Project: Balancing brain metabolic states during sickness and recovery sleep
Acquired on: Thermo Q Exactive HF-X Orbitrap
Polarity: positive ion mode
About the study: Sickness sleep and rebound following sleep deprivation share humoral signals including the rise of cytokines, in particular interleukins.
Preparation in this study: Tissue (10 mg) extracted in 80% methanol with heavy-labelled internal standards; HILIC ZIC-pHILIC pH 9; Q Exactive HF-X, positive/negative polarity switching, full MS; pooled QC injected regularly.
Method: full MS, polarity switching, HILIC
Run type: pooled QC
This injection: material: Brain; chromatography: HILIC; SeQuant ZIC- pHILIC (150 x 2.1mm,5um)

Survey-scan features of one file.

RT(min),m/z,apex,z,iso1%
5.41,169.0843,3.1e5,-,-
5.43,254.1232,4.2e5,-,-
5.45,125.0709,5.6e6,-,-
5.45,137.0808,4.9e6,-,-
5.45,202.1801,3.4e6,1,8
5.45,136.0618,2.7e6,-,-
5.45,140.0818,2.7e6,-,-
5.45,112.0869,2.4e6,-,-
5.45,101.0710,2.1e6,-,-
5.45,123.0665,2.1e6,-,-
5.45,84.0556,1.9e6,-,-
5.45,83.0603,1.5e6,-,-
5.45,179.0927,1.4e6,-,-
5.45,166.0974,1.4e6,-,-
5.45,110.0713,1.3e6,-,-
5.45,122.0713,1.3e6,-,-
5.45,165.0772,1.2e6,-,-
5.45,126.0662,1.2e6,-,-
5.45,154.1074,1.2e6,-,-
5.45,136.0870,9.5e5,-,-
5.45,151.0972,9.3e5,-,-
5.45,97.0761,9.1e5,-,-
5.45,113.0709,7.9e5,-,-
5.45,175.0980,7.7e5,-,-
5.45,149.0822,7.7e5,-,-
5.45,170.0924,7.7e5,-,-
5.45,95.0604,7.6e5,-,-
5.45,152.0819,7.3e5,-,-
5.45,163.0978,7.2e5,-,-
5.45,119.0703,7.2e5,-,-
5.45,154.0975,6.9e5,-,-
5.45,156.0768,6.6e5,-,-
5.45,138.0662,6.5e5,-,-
5.45,141.0771,6.4e5,-,-
5.45,128.0818,5.7e5,-,-
5.45,164.0930,5.4e5,-,-
5.45,155.0927,5.3e5,-,-
5.45,167.0927,5.0e5,-,-
5.45,206.1034,4.8e5,-,-
5.45,117.0658,4.4e5,-,-
5.45,209.1034,4.4e5,-,-
5.45,83.0491,4.2e5,-,-
5.45,142.0612,4.1e5,-,-
5.45,100.0505,4.0e5,-,-
5.45,145.0971,4.0e5,-,-
5.45,141.0659,3.8e5,-,-
5.45,108.0556,3.7e5,-,-
5.45,218.1031,3.7e5,-,-
5.45,143.0816,3.5e5,-,-
5.45,150.0662,3.4e5,-,-
5.45,198.0872,3.2e5,-,-
5.45,101.0346,3.2e5,-,-
5.45,166.0726,3.2e5,-,-
5.45,100.0393,2.9e5,-,-
5.45,184.1081,2.8e5,-,-
5.45,148.0869,2.7e5,-,-
5.47,98.0713,4.3e6,-,-
5.49,489.3974,3.0e5,-,-
5.51,129.1046,6.3e6,-,-
5.51,219.0863,1.6e6,1,11
5.51,237.0967,9.0e5,1,17
5.51,212.0890,4.8e5,-,-
5.53,194.0845,5.3e6,-,-
5.53,130.0499,4.4e6,-,-
5.53,73.0760,6.6e5,-,-
5.53,212.1191,4.6e5,-,-
5.53,171.0764,3.3e5,-,-
5.55,122.0811,1.9e6,-,-
5.56,137.0821,4.6e5,-,-
5.56,129.0658,3.4e5,-,-
5.58,135.1015,2.9e6,-,-
5.62,139.1191,1.6e6,-,-
5.62,280.1388,4.9e5,-,-
5.68,194.0845,5.5e6,-,-
5.68,213.0948,3.9e5,-,-
5.68,292.1499,3.2e5,-,-
5.70,135.1015,2.7e6,-,-
5.70,240.1421,6.0e5,-,-
5.70,228.0977,4.3e5,-,-
5.72,112.0505,2.2e6,-,-
5.72,190.0903,5.1e5,-,-
5.73,172.0604,5.6e5,-,-
5.75,184.0638,3.4e5,-,-
5.77,212.0893,5.6e5,-,-
5.79,92.1102,1.3e6,-,-
5.79,148.0604,1.1e6,-,-
5.79,119.0854,2.6e5,-,-
5.81,155.1066,3.5e5,-,-
5.83,192.0502,4.3e5,-,-
5.83,85.0760,3.5e5,-,-
5.85,85.0284,1.2e6,-,-
5.87,262.1646,3.0e6,1,13
5.89,125.0709,4.5e6,-,-
5.89,241.1544,2.6e6,-,-
5.89,86.0600,1.1e6,-,-
5.89,146.9803,6.5e5,-,-
5.89,158.0812,3.3e5,-,-
5.89,132.1138,3.2e5,-,-
5.90,162.0760,4.3e6,-,-
5.90,313.1754,4.2e5,-,-
5.90,630.4930,3.2e5,-,-
5.92,322.1063,1.3e6,1,11
5.92,204.1453,1.0e6,-,-
5.92,125.0961,3.1e5,-,-
5.94,85.0284,2.6e6,-,-
5.94,139.1066,3.8e5,-,-
5.94,204.1114,3.4e5,-,-
5.96,135.1015,3.0e6,-,-
5.96,157.0608,2.2e6,1,10
5.96,124.0968,2.2e6,-,-
5.96,98.0712,1.5e6,-,-
5.96,73.0760,9.4e5,-,-
5.96,212.0894,9.1e5,-,-
5.96,154.1073,4.2e5,-,-
5.96,218.1103,4.1e5,-,-
5.96,219.1742,4.0e5,-,-
5.98,111.1168,5.2e5,-,-
5.98,242.1578,4.2e5,-,-
5.98,133.0989,3.4e5,-,-
5.98,228.1229,3.3e5,-,-
5.98,180.1456,2.7e5,-,-
6.00,214.0907,5.5e6,-,-
6.00,84.0444,1.1e6,-,-
6.00,111.0553,3.8e5,-,-
6.00,370.2332,3.4e5,-,-
6.00,377.2502,3.0e5,-,-
6.02,85.0284,4.2e6,1,4
6.02,212.0899,1.0e6,-,-
6.02,132.0991,6.2e5,-,-
6.02,517.4288,4.9e5,-,-
6.02,73.0648,4.3e5,-,-
6.02,343.1892,3.7e5,-,-
6.04,125.0709,4.1e6,-,-
6.04,138.1157,2.9e6,-,-
6.04,205.1207,1.1e6,-,-
6.04,212.0895,1.0e6,-,-
6.04,144.1019,8.7e5,-,-
6.04,132.1139,6.7e5,-,-
6.04,139.1320,6.3e5,-,-
6.04,139.1159,5.8e5,-,-
6.04,132.1063,4.1e5,-,-
6.04,132.0904,4.0e5,-,-
6.04,205.0817,3.6e5,-,-
6.04,119.0833,3.1e5,-,-
6.04,173.1285,3.0e5,-,-
6.05,116.0706,1.1e6,-,-
6.05,132.1051,5.0e5,-,-
6.05,714.4680,3.9e5,-,-
6.05,139.1330,3.7e5,-,-
6.07,145.0495,1.6e6,-,-
6.07,204.1319,4.8e5,-,-
6.07,204.1017,4.4e5,-,-
6.07,210.0794,3.2e5,-,-
6.07,239.1059,2.8e5,-,-
6.09,137.0458,3.8e6,-,-
6.09,125.0709,3.7e6,-,-
6.09,157.0608,2.7e6,-,-
6.09,84.0444,1.4e6,-,-
6.09,332.1464,4.7e5,-,-
6.09,201.0869,4.6e5,-,-
6.11,144.1383,5.6e5,-,-
6.13,204.1341,3.3e5,-,-
6.15,201.0522,3.3e6,-,-
6.15,223.0342,4.7e5,-,-
6.17,122.0811,2.1e6,-,-
6.17,304.1152,3.1e5,-,-
6.21,125.0709,4.3e6,-,-
6.21,415.2111,1.8e6,-,-
6.21,83.0603,1.5e6,-,-
6.21,130.0863,8.6e5,-,-
6.21,119.0855,4.3e5,-,-
6.22,137.0426,7.2e5,-,-
6.22,193.1335,5.0e5,-,-
6.22,339.1636,3.9e5,-,-
6.22,186.1124,2.7e5,-,-
6.24,135.1016,3.1e6,-,-
6.26,137.0482,9.3e5,1,19
6.26,137.0504,4.5e5,-,-
6.26,119.0352,3.6e5,-,-
6.26,127.0753,3.0e5,-,-
6.28,559.1502,4.9e5,1,23
6.30,400.1821,1.2e6,1,21
6.30,307.0434,7.4e5,-,-
6.30,480.1754,4.3e5,-,-
6.32,372.1508,2.5e6,1,17
6.32,537.1682,2.4e6,1,17
6.32,138.0428,1.9e6,-,-
6.32,407.1993,1.9e6,1,15
6.32,152.1281,1.7e6,-,-
6.32,291.0695,1.7e6,1,11
6.32,67.2707,3.7e5,-,-
6.32,67.2713,3.0e5,-,-
6.34,175.0713,1.4e6,-,-
6.34,137.0489,1.2e6,1,9
6.34,137.0333,1.1e6,-,-
6.34,270.0851,4.5e5,-,-
6.34,350.2064,3.9e5,-,-
6.34,178.0723,3.2e5,-,-
6.34,74.0866,2.9e5,-,-
6.34,481.2321,2.6e5,-,-
6.36,210.1336,2.5e6,1,10
6.36,83.0603,1.2e6,-,-
6.36,139.1226,5.8e5,-,-
6.36,139.1328,4.2e5,-,-
6.36,91.1069,4.0e5,-,-
6.36,110.0348,3.3e5,-,-
6.36,137.0368,2.7e5,-,-
6.36,137.0549,2.7e5,-,-
6.37,212.0890,1.0e6,-,-
6.37,137.0592,1.0e6,-,-
6.37,199.0634,2.7e5,-,-
6.39,133.0317,3.2e6,-,-
6.41,138.0548,5.0e6,-,-
6.41,212.0896,1.3e6,-,-
6.41,424.1523,3.9e5,-,-
6.41,213.1232,3.3e5,-,-
6.41,418.1385,3.3e5,-,-
6.43,158.0679,2.4e6,-,-
6.43,133.0720,3.2e5,-,-
6.45,135.1015,3.1e6,-,-
6.45,139.0502,1.7e6,-,-
6.45,104.1069,5.4e5,-,-
6.47,248.1490,5.6e6,1,11
6.47,144.9821,1.4e6,-,-
6.47,212.0893,9.5e5,-,-
6.47,212.0688,7.7e5,-,-
6.47,156.0678,5.4e5,-,-
6.47,173.0921,4.6e5,-,-
6.47,352.1234,3.8e5,-,-
6.47,138.0435,3.2e5,-,-
6.47,383.2171,2.8e5,-,-
6.49,392.1480,2.1e6,1,16
6.49,212.1192,9.1e5,-,-
6.49,156.0873,6.9e5,-,-
6.49,156.0682,5.5e5,-,-
6.49,100.0505,2.8e5,-,-
6.49,119.0161,2.8e5,-,-
6.51,356.1166,4.1e5,-,-
6.51,350.1029,4.1e5,-,-
6.51,156.0771,4.1e5,-,-
6.51,151.0578,3.6e5,-,-
6.51,194.0482,3.2e5,-,-
6.53,109.0633,4.2e6,-,-
6.53,104.0528,1.8e6,-,-
6.53,155.0751,1.5e6,1,10
6.53,102.0549,5.7e5,-,-
6.54,158.0679,4.5e6,-,-
6.54,155.0688,4.4e6,-,-
6.54,190.1073,3.9e6,-,-
6.54,125.0709,3.6e6,-,-
6.54,140.0443,5.2e5,-,-
6.54,150.0622,4.8e5,-,-
6.54,367.1594,4.7e5,-,-
6.54,150.0432,4.6e5,-,-
6.54,212.1044,3.5e5,-,-
6.54,150.0739,2.8e5,-,-
6.56,107.0654,8.3e5,-,-
6.56,222.1252,7.4e5,-,-
6.56,91.0397,3.5e5,-,-
6.58,109.0633,3.9e6,-,-
6.58,156.0759,8.8e5,-,-
6.58,156.0570,6.0e5,-,-
6.58,151.1117,3.4e5,-,-
6.58,150.0442,2.9e5,-,-
6.60,156.0878,7.4e5,-,-
6.60,156.0751,5.9e5,-,-
6.60,155.0104,4.6e5,-,-
6.62,98.0713,5.7e5,-,-
6.62,191.1106,3.8e5,-,-
6.64,196.0802,5.4e5,-,-
6.64,127.1230,3.0e5,-,-
6.66,224.1127,4.6e6,1,9
6.66,158.0447,5.2e5,-,-
6.68,315.1580,8.1e5,1,13
6.69,122.0811,2.2e6,-,-
6.69,123.0553,5.5e5,-,-
6.71,135.1015,3.1e6,-,-
6.71,140.1433,2.6e6,1,9
6.71,210.1337,2.2e6,-,-
6.71,83.0603,1.3e6,-,-
6.71,261.1442,6.5e5,-,-
6.71,250.0508,5.7e5,-,-
6.73,205.0971,5.0e6,-,-
6.73,239.1389,4.6e6,-,-
6.73,125.0709,3.6e6,-,-
6.73,256.1653,2.7e5,-,-
6.75,246.1302,3.0e6,2,22
6.75,491.2528,2.2e6,1,23
6.81,245.1606,1.1e6,1,11
6.81,206.1387,2.8e5,-,-
6.81,100.0393,2.6e5,-,-
6.83,125.0710,3.0e6,-,-
6.83,135.1015,2.9e6,-,-
6.85,455.1800,1.0e6,1,18
6.85,203.1026,3.8e5,-,-
6.85,416.1845,3.5e5,-,-
6.85,218.1134,2.9e5,-,-
6.86,146.0600,1.2e6,1,11
6.86,487.1778,1.1e6,1,19
6.86,144.0808,7.3e5,-,-
6.86,126.0549,5.6e5,-,-
6.86,132.0807,4.5e5,-,-
6.88,186.0761,1.4e6,-,-
6.88,159.0917,5.5e5,-,-
6.88,227.0789,5.1e5,-,-
6.88,446.1190,3.6e5,-,-
6.88,170.0601,3.1e5,-,-
6.88,113.0345,2.7e5,-,-
6.88,409.1866,2.6e5,-,-
6.90,204.0867,3.7e6,1,7
6.90,118.0651,7.8e5,-,-
6.92,222.0971,1.1e6,1,8
6.94,204.1231,2.3e6,-,-
6.94,137.0458,2.2e6,-,-
6.94,98.0713,1.1e6,-,-
6.94,212.0685,6.8e5,-,-
6.94,144.0656,5.4e5,-,-
6.94,282.0831,4.3e5,-,-
6.96,245.0767,2.5e6,1,10
6.98,83.0603,1.1e6,-,-
6.98,709.0722,5.8e5,-,-
6.98,155.0451,4.2e5,-,-
6.98,208.0451,3.8e5,-,-
7.00,212.0893,1.2e6,-,-
7.00,209.0558,8.3e5,-,-
7.00,126.0550,5.9e5,-,-
7.00,204.0532,5.3e5,-,-
7.00,212.1044,4.5e5,-,-
7.00,338.0497,3.0e5,-,-
7.01,135.1016,3.1e6,-,-
7.01,148.0968,1.8e6,-,-
7.01,183.0435,1.0e6,-,-
7.01,125.0362,7.6e5,-,-
7.01,212.1068,3.1e5,-,-
7.01,228.0714,3.0e5,-,-
7.03,204.1231,3.6e6,-,-
7.03,156.0721,2.8e6,-,-
7.03,137.0459,1.8e6,-,-
7.03,139.1191,1.7e6,-,-
7.03,98.0713,1.7e6,-,-
7.03,150.0584,1.4e6,-,-
7.03,112.0869,1.1e6,-,-
7.03,102.0662,5.0e5,-,-
7.03,132.0768,2.9e5,-,-
7.05,313.9829,8.3e5,-,-
7.05,97.0049,2.7e5,-,-
7.07,210.0610,1.4e6,-,-
7.07,212.0998,1.2e6,-,-
7.07,717.0603,6.4e5,-,-
7.07,174.1601,4.8e5,-,-
7.07,176.1281,2.7e5,-,-
7.09,319.1133,3.3e6,1,14
7.09,713.0662,1.3e6,-,-
7.09,711.0691,1.1e6,-,-
7.09,715.0633,1.0e6,-,-
7.11,152.0567,2.1e6,-,-
7.11,203.1390,8.8e5,-,-
7.11,254.0803,7.7e5,-,-
7.11,115.0502,4.2e5,-,-
7.11,212.1125,3.1e5,-,-
7.11,123.0205,2.7e5,-,-
7.11,241.1790,2.6e5,-,-
7.13,212.0702,1.3e6,1,6
7.13,123.0967,1.1e6,-,-
7.13,133.0608,1.0e6,-,-
7.13,213.0948,9.3e5,-,-
7.13,118.0760,8.2e5,-,-
7.13,118.0889,6.2e5,-,-
7.13,203.1027,2.8e5,-,-
7.13,118.0905,2.6e5,-,-
7.15,204.1231,6.2e6,-,-
7.15,137.0458,4.5e6,-,-
7.15,194.1023,2.8e6,1,8
7.15,112.0869,1.5e6,-,-
7.15,156.0721,1.3e6,-,-
7.15,212.1190,1.1e6,-,-
7.15,139.1191,1.0e6,-,-
7.15,118.0964,7.1e5,-,-
7.15,212.1028,6.7e5,-,-
7.15,110.0713,5.9e5,-,-
7.15,126.0661,5.9e5,-,-
7.15,150.0584,5.5e5,-,-
7.15,168.0689,4.9e5,-,-
7.15,213.0921,4.8e5,-,-
7.15,102.0662,4.5e5,-,-
7.15,212.0781,2.7e5,-,-
7.15,165.1267,2.6e5,-,-
7.16,166.0723,1.3e6,-,-
7.16,212.0892,1.3e6,-,-
7.16,315.1580,9.3e5,-,-
7.16,84.0808,9.2e5,-,-
7.16,341.1736,2.7e5,-,-
7.16,196.0637,2.6e5,-,-
7.18,367.1432,6.0e5,1,16
7.18,329.1737,3.5e5,-,-
7.18,378.1327,3.4e5,-,-
7.22,160.0968,2.3e6,1,7
7.22,162.0761,2.0e6,1,7
7.22,335.1098,5.2e5,-,-
7.22,118.0892,3.4e5,-,-
